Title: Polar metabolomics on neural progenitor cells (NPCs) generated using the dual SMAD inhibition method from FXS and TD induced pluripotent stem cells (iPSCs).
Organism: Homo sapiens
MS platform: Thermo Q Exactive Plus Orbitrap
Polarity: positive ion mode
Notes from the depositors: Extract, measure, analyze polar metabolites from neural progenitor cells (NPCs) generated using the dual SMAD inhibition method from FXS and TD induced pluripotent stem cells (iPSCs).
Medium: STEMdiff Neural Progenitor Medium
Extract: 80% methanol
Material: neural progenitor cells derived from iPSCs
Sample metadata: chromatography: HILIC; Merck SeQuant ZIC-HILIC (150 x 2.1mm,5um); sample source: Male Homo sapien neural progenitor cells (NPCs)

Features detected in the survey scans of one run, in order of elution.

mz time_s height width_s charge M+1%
267.159 861 4.6e4 92 - -
165.077 861 4.4e4 26 - -
142.061 861 4.2e4 65 - -
211.169 861 4.2e4 14 - -
99.044 861 3.9e4 10 - -
250.201 861 3.6e4 19 - -
182.009 861 3.0e4 17 - -
171.102 862 4.1e4 12 - -
198.124 862 3.5e4 19 - -
111.081 862 3.3e4 19 - -
163.033 864 4.0e4 23 - -
125.096 864 3.7e4 30 - -
186.222 864 3.4e4 12 - -
153.066 865 4.2e4 91 - -
140.071 865 3.7e4 10 - -
218.139 865 3.3e4 14 - -
93.070 865 3.3e4 13 - -
202.144 867 4.4e4 40 - -
233.968 867 4.3e4 29 - -
138.103 868 4.2e4 27 - -
88.096 868 3.4e4 13 - -
204.008 869 4.2e4 12 - -
108.081 869 3.6e4 14 - -
241.179 871 4.9e4 82 - -
251.070 871 4.3e4 16 - -
168.102 872 5.3e4 167 - -
109.065 872 4.7e4 86 - -
194.126 872 3.8e4 19 - -
208.170 872 3.8e4 19 - -
216.123 874 4.7e4 124 - -
228.196 874 3.6e4 81 - -
284.295 874 3.4e4 13 - -
227.164 875 4.4e4 29 - -
219.989 875 4.2e4 13 - -
170.092 875 4.1e4 42 - -
137.096 875 3.6e4 9 - -
246.170 875 3.4e4 9 - -
239.106 877 2.4e5 12 - -
132.077 877 1.4e5 16 - -
171.142 877 4.6e4 98 - -
204.123 877 4.3e4 12 - -
232.169 877 4.2e4 87 - -
186.185 877 3.6e4 13 - -
120.056 878 5.3e4 122 - -
236.149 878 5.1e4 136 - -
212.085 878 3.6e4 25 - -
187.097 880 4.6e4 71 - -
123.117 880 4.3e4 35 - -
186.222 880 4.0e4 9 - -
133.076 880 2.9e4 9 - -
181.097 881 4.6e4 14 - -
120.102 881 4.4e4 82 - -
257.153 881 3.5e4 14 - -
148.060 881 3.0e4 12 - -
222.149 882 4.0e4 32 - -
179.990 882 3.8e4 42 - -
115.076 882 3.7e4 20 - -
252.159 884 3.3e4 17 - -
95.050 885 4.1e4 55 - -
185.128 885 3.9e4 38 - -
275.175 885 3.8e4 19 - -
245.136 887 1.0e5 33 - -
121.101 887 4.3e4 32 - -
123.092 887 4.2e4 23 - -
99.044 888 5.4e4 48 - -
238.180 891 4.7e4 43 - -
208.170 891 4.1e4 13 - -
93.070 891 3.5e4 30 - -
398.232 893 4.7e4 19 - -
124.053 893 4.4e4 75 - -
197.128 893 4.2e4 17 - -
171.138 893 3.7e4 46 - -
124.004 894 4.5e4 40 - -
130.123 894 4.0e4 9 - -
82.066 894 4.0e4 22 - -
111.081 894 3.5e4 23 - -
152.107 895 5.1e4 79 - -
142.142 895 4.5e4 78 - -
267.159 895 4.1e4 9 - -
186.222 895 4.0e4 27 - -
377.926 895 3.6e4 25 - -
115.050 895 3.3e4 7 - -
186.008 897 4.9e4 43 - -
125.060 897 4.8e4 76 - -
181.097 897 3.5e4 12 - -
255.232 898 5.1e4 95 - -
325.143 898 4.7e4 25 - -
171.102 898 4.4e4 69 - -
277.180 898 3.6e4 14 - -
214.099 900 5.5e4 189 - -
96.056 900 5.3e4 76 - -
165.102 900 4.5e4 32 - -
150.066 900 4.1e4 27 - -
129.070 900 3.8e4 20 - -
169.086 901 5.6e4 196 - -
226.180 901 4.6e4 114 - -
202.918 901 4.5e4 7 - -
300.891 901 3.9e4 20 - -
108.081 901 3.4e4 17 - -
151.112 901 3.3e4 9 - -
171.157 903 4.3e4 39 - -
238.167 903 4.1e4 9 - -
436.342 903 3.6e4 39 - -
140.071 903 3.6e4 9 - -
74.099 904 5.3e4 7 - -
285.200 904 4.5e4 69 - -
193.095 904 4.3e4 38 - -
157.086 904 3.8e4 9 - -
78.956 906 4.8e4 35 - -
201.160 906 3.6e4 17 - -
99.067 907 3.9e4 25 - -
239.106 908 1.8e5 10 - -
147.055 908 4.9e4 66 - -
454.869 910 6.5e4 143 - -
337.934 910 3.2e4 14 - -
181.031 911 8.1e4 181 - -
408.272 913 5.4e4 61 - -
197.129 913 5.0e4 52 - -
228.196 913 4.6e4 22 - -
198.950 913 3.3e4 17 - -
115.054 914 4.2e4 62 - -
155.982 914 3.9e4 17 - -
150.103 914 3.7e4 12 - -
127.123 916 4.3e4 49 - -
88.096 916 4.1e4 58 - -
183.975 916 3.4e4 9 - -
137.107 917 4.9e4 85 - -
95.050 919 3.7e4 23 - -
201.112 919 3.7e4 29 - -
115.050 919 3.5e4 19 - -
221.023 919 3.4e4 17 - -
171.157 920 4.0e4 30 - -
251.070 920 4.0e4 22 - -
183.149 920 3.9e4 14 - -
123.060 920 3.8e4 56 - -
173.137 920 3.1e4 10 - -
193.095 921 5.9e4 16 - -
121.101 921 4.1e4 19 - -
255.159 921 3.8e4 32 - -
187.097 921 3.7e4 20 - -
227.127 921 3.5e4 9 - -
151.112 921 2.9e4 12 - -
197.008 923 6.1e4 154 - -
124.004 923 3.8e4 26 - -
132.077 924 2.2e5 14 - -
389.345 924 4.5e4 72 - -
218.139 924 4.4e4 46 - -
196.126 924 4.3e4 38 - -
157.086 924 4.2e4 19 - -
202.144 924 3.9e4 39 - -
158.922 924 3.8e4 17 - -
181.097 926 4.2e4 16 - -
83.050 926 3.8e4 10 - -
225.148 926 3.5e4 10 - -
378.901 927 5.9e4 117 - -
157.170 927 4.8e4 71 - -
228.196 927 4.0e4 9 - -
246.170 927 3.5e4 22 - -
123.092 929 4.2e4 29 - -
398.232 929 4.0e4 26 - -
82.066 929 3.9e4 10 - -
239.106 930 3.0e5 6 - -
448.290 930 4.9e4 91 - -
199.108 930 3.6e4 27 - -
184.133 930 3.6e4 16 - -
170.081 930 3.1e4 9 - -
166.123 932 4.5e4 62 - -
195.974 932 4.5e4 95 - -
173.129 932 4.4e4 36 - -
185.128 932 3.9e4 24 - -
75.094 933 4.1e4 39 - -
142.061 933 3.3e4 16 - -
133.086 934 4.3e4 13 - -
186.008 934 4.2e4 50 - -
165.077 934 3.9e4 51 - -
290.269 934 3.2e4 16 - -
254.175 936 3.6e4 14 - -
125.096 937 4.1e4 45 - -
257.153 939 4.9e4 56 - -
238.180 939 4.3e4 24 - -
163.033 939 4.2e4 61 - -
91.030 939 3.9e4 14 - -
212.085 939 3.7e4 26 - -
250.201 939 3.6e4 12 - -
257.967 940 5.6e4 141 - -
138.103 940 5.1e4 72 - -
197.117 940 4.5e4 61 - -
202.918 940 4.5e4 36 - -
183.149 940 4.1e4 23 - -
129.070 940 4.0e4 30 - -
108.081 940 3.7e4 22 - -
150.103 942 4.0e4 14 - -
123.117 942 3.6e4 27 - -
93.070 942 3.5e4 39 - -
174.001 942 3.3e4 13 - -
191.093 943 3.8e4 45 - -
246.170 943 3.4e4 10 - -
219.989 945 5.0e4 51 - -
193.108 945 3.7e4 20 - -
139.112 945 3.2e4 39 - -
